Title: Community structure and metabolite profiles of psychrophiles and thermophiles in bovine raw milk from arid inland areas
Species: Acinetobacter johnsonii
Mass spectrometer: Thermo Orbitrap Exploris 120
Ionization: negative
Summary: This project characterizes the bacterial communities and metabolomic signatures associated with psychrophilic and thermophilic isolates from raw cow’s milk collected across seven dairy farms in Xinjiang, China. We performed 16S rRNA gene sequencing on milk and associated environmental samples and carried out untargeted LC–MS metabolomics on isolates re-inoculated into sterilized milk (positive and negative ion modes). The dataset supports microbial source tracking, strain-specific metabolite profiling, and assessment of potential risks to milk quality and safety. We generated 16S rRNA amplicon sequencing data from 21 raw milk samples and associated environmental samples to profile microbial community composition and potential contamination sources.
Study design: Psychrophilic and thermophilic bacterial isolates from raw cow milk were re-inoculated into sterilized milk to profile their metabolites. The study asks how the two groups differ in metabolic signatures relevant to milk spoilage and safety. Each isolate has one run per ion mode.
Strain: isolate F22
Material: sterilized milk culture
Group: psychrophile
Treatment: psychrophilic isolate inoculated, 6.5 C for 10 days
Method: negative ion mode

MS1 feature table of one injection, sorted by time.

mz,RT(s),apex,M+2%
921.1879,391,5.9e4,-
843.1556,391,5.9e4,-
622.1919,391,5.0e4,-
629.3058,391,1.2e5,-
870.1748,391,1.2e5,-
107.3591,391,9.1e4,-
657.1218,391,7.1e4,-
123.9024,391,6.6e4,-
762.4037,391,5.5e4,-
182.9890,391,5.4e4,-
483.3289,391,5.1e4,-
384.3571,391,4.9e4,-
379.2352,391,4.9e4,-
777.1687,392,1.3e5,-
669.0872,392,7.3e4,-
643.2695,392,5.4e4,-
214.8597,392,5.1e4,-
405.0902,392,8.2e4,-
482.3343,392,7.6e4,-
700.5315,392,6.6e4,-
675.3944,392,6.5e4,-
477.1302,392,5.8e4,-
497.3165,392,9.2e4,-
151.0153,392,7.8e4,-
590.1246,392,7.5e4,-
544.1395,392,7.4e4,-
256.0727,392,6.6e4,-
907.1693,392,6.4e4,-
244.9859,392,6.0e4,-
989.1277,392,5.4e4,-
641.2005,392,4.2e4,-
130.0877,393,1.6e5,-
101.9122,393,7.9e4,-
464.3129,393,7.7e4,-
744.5555,393,7.3e4,-
600.1509,393,4.9e4,-
934.1878,393,1.3e5,-
814.4354,393,7.6e4,-
837.0669,393,1.4e5,-
841.1814,393,1.3e5,-
445.0858,393,9.1e4,-
839.0631,394,1.0e5,-
998.1997,394,7.5e4,-
224.0281,394,6.2e4,-
241.0395,394,5.7e4,-
296.2320,394,5.6e4,-
165.0412,394,5.4e4,-
349.2419,394,5.3e4,-
240.0597,394,4.9e4,-
282.2527,394,1.0e5,-
109.0249,394,6.0e4,-
913.7160,394,5.1e4,-
449.2216,394,4.4e4,-
906.1959,394,6.4e4,-
527.3180,394,5.5e4,-
102.9323,394,4.9e4,-
627.3701,394,4.8e4,-
633.1692,394,4.0e4,-
360.2762,394,1.7e5,-
701.5134,394,8.4e4,-
754.5477,394,6.5e4,-
715.1307,394,6.2e4,-
381.3745,394,5.8e4,-
767.5431,394,5.6e4,-
885.5518,394,5.5e4,-
861.5507,394,5.4e4,-
530.1444,395,1.6e5,-
441.2045,395,1.2e5,-
513.1754,395,1.0e5,-
630.3902,395,8.3e4,-
585.2599,395,6.6e4,-
410.2063,395,6.0e4,-
903.0760,395,5.8e4,-
138.0200,395,5.7e4,-
905.1933,395,1.7e5,-
525.2007,395,1.5e5,-
901.0831,395,1.3e5,-
451.1787,395,8.9e4,-
307.1230,395,7.8e4,-
339.2910,395,7.5e4,-
100.9613,395,5.4e4,-
187.0981,395,5.3e4,-
767.1142,395,6.3e4,-
111.0204,395,5.4e4,-
930.6114,396,6.5e4,-
615.5125,396,5.2e4,-
169.0147,396,4.9e4,-
875.6741,396,4.7e4,-
969.2049,396,1.1e5,-
377.2482,396,7.6e4,-
679.3340,396,1.2e5,-
283.2285,396,6.2e4,-
688.5675,396,6.2e4,-
893.1902,396,4.7e4,-
806.6299,396,4.1e4,-
597.3155,397,1.3e5,-
650.0914,397,8.6e4,-
886.1677,397,8.2e4,-
965.0883,397,7.5e4,-
138.8904,397,6.7e4,-
